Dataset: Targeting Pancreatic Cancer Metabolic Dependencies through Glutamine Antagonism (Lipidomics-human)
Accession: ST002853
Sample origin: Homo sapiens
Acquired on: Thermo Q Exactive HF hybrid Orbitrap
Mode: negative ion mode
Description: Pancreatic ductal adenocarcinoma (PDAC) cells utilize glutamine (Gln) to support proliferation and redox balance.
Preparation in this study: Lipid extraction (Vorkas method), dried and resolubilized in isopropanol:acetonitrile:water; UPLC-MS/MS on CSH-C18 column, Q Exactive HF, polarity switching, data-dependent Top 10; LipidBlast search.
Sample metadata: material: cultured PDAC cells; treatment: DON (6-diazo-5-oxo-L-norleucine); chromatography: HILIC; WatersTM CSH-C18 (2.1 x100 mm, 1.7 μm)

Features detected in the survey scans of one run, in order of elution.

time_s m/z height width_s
446 161.9125 2.5e4 11
446 291.9724 2.3e4 9
446 336.8973 2.1e4 59
447 235.9525 6.8e4 31
447 121.4959 4.3e4 5
447 77.7553 4.1e4 10
447 137.0748 4.0e4 10
447 121.4514 3.8e4 9
447 132.0900 3.6e4 18
447 77.7667 3.0e4 5
447 77.7214 2.9e4 8
447 195.8542 2.5e4 12
447 199.1692 2.1e4 13
447 228.9768 2.1e4 11
447 199.0760 2.1e4 16
449 121.4535 4.8e4 10
449 121.5194 2.3e4 9
450 130.0583 1.4e5 4
450 128.0069 9.3e4 5
450 234.9938 3.3e4 14
450 173.0559 2.5e4 14
450 94.9913 2.2e4 20
451 77.7339 3.7e4 9
451 121.4547 3.6e4 5
451 121.5006 3.6e4 9
451 121.4772 3.1e4 12
451 121.5209 2.3e4 5
451 176.0550 2.2e4 12
452 183.9917 5.1e4 14
452 109.0396 3.9e4 29
452 77.7559 3.9e4 9
452 77.7332 3.9e4 6
452 121.4761 3.5e4 10
452 77.7218 2.5e4 7
452 199.0753 2.3e4 39
454 77.7224 2.5e4 7
454 121.0506 2.3e4 16
454 145.0512 2.2e4 14
454 91.0365 2.0e4 37
455 121.4991 4.0e4 9
455 121.4556 2.8e4 9
455 77.7680 2.7e4 11
455 135.9701 2.3e4 20
456 279.0589 7.3e4 10
456 94.9956 5.7e4 9
456 190.0088 5.1e4 15
456 255.9806 2.6e4 10
457 301.9995 4.7e4 11
457 121.4960 3.1e4 6
459 132.8663 4.0e4 11
459 77.7343 3.0e4 7
459 134.8639 2.6e4 5
460 281.1110 3.0e4 14
460 111.0188 2.1e4 14
461 114.9351 6.3e4 9
461 116.9335 3.4e4 20
462 135.0299 6.6e4 18
462 215.0640 5.8e4 15
462 362.1195 5.0e4 10
462 77.9684 4.0e4 32
462 77.7670 2.9e4 6
462 222.9139 2.6e4 13
462 289.0545 2.1e4 18
464 77.7558 4.5e4 6
464 77.7220 2.8e4 5
464 169.0972 2.7e4 35
464 100.9846 2.6e4 23
464 194.9389 2.4e4 36
464 188.9386 2.3e4 14
464 194.8676 2.3e4 16
465 94.9962 8.0e4 29
465 125.8990 5.1e4 17
465 107.9328 4.4e4 22
465 270.0263 2.2e4 21
466 137.1321 4.7e4 18
467 187.0714 1.1e5 13
467 283.1631 1.1e5 15
467 94.9956 4.9e4 9
467 121.4544 4.2e4 8
467 77.7681 2.8e4 5
467 121.5001 2.6e4 4
467 76.9564 2.5e4 20
467 198.9530 2.3e4 65
467 199.0756 2.2e4 37
467 129.7349 2.1e4 23
469 94.9624 8.4e4 9
469 115.0500 6.4e4 13
469 137.0739 4.6e4 10
469 204.0543 4.5e4 14
469 77.7335 4.3e4 9
469 121.4769 3.3e4 6
469 485.9014 3.0e4 32
469 125.9925 2.8e4 21
469 121.5199 2.6e4 27
469 295.9808 2.5e4 14
469 143.9974 2.3e4 8
469 290.1800 2.2e4 14
470 135.9694 3.7e4 31
470 304.0514 3.6e4 14
470 169.0974 3.6e4 22
470 170.0790 3.4e4 12
470 162.9584 2.5e4 33
470 121.0507 2.5e4 5
470 90.0084 2.4e4 13
470 131.0827 2.3e4 17
470 276.0429 2.1e4 14
472 125.0343 7.8e4 13
472 77.7563 3.6e4 10
472 77.7670 3.1e4 9
472 121.4755 3.1e4 24
472 212.0072 2.8e4 17
472 145.0319 2.8e4 12
472 131.0628 2.7e4 16
472 136.1003 2.2e4 19
472 214.0061 2.1e4 18
473 118.9169 1.2e5 15
473 146.0762 8.4e4 6
473 192.0327 8.0e4 18
473 210.0103 4.4e4 22
473 77.7557 4.0e4 23
473 126.0441 3.6e4 10
473 360.9889 3.2e4 12
473 77.7662 3.2e4 8
473 121.4303 2.9e4 8
473 125.8990 2.3e4 14
473 111.0078 2.0e4 14
474 159.0402 1.2e5 16
474 121.4979 5.7e4 22
474 137.1327 4.4e4 13
474 215.8367 4.0e4 15
474 337.0433 3.5e4 18
474 226.9517 2.3e4 14
475 380.1297 9.2e4 14
475 229.0067 4.8e4 19
475 77.7326 4.4e4 6
475 137.0749 4.2e4 12
475 217.8347 2.1e4 14
476 121.4527 5.6e4 14
476 121.4964 5.4e4 9
476 77.7551 4.6e4 6
476 301.1194 4.1e4 9
476 122.9665 3.6e4 16
476 77.7210 2.5e4 16
476 120.0556 2.5e4 8
476 168.0260 2.3e4 12
476 121.5182 2.3e4 5
478 209.0227 4.7e4 18
478 84.0442 4.0e4 15
478 77.7668 3.1e4 15
479 168.0272 2.8e4 8
479 317.9940 2.8e4 18
479 121.0278 2.5e4 20
480 231.0225 5.9e4 17
480 121.4550 4.8e4 9
480 245.9701 3.3e4 14
480 148.0760 3.2e4 19
480 317.0778 2.6e4 15
480 382.1275 2.5e4 15
482 146.0770 1.4e5 14
482 114.9350 6.2e4 26
482 104.0339 5.8e4 18
482 148.0108 5.4e4 18
482 77.7573 3.5e4 10
482 77.7352 3.3e4 10
482 320.0099 2.7e4 15
482 76.9812 2.4e4 18
482 121.4321 2.3e4 19
484 100.9322 1.3e5 14
484 109.0397 4.0e4 14
484 188.0354 3.5e4 18
484 169.0974 3.4e4 37
484 137.0343 3.0e4 17
484 145.0503 2.3e4 22
485 319.0757 1.2e5 11
485 195.9050 9.0e4 37
485 164.0708 7.7e4 15
485 325.0895 5.2e4 17
485 121.4980 4.9e4 10
485 222.0108 4.6e4 14
485 121.4538 4.6e4 6
485 99.9243 4.4e4 24
485 77.7334 4.0e4 9
485 83.0238 3.9e4 8
485 77.7556 3.8e4 18
485 157.1227 3.0e4 96
485 77.7220 2.4e4 14
485 194.8562 2.1e4 19
485 189.0395 2.1e4 14
487 116.0490 7.9e4 13
487 374.1145 4.2e4 17
487 233.0203 3.8e4 21
487 114.9327 3.5e4 13
487 192.9108 2.9e4 19
487 115.9191 2.6e4 12
487 93.0444 2.3e4 14
487 121.0507 2.2e4 13
487 293.1132 2.2e4 13
487 196.9030 2.1e4 22
488 272.8824 7.1e4 37
488 328.0219 5.3e4 13
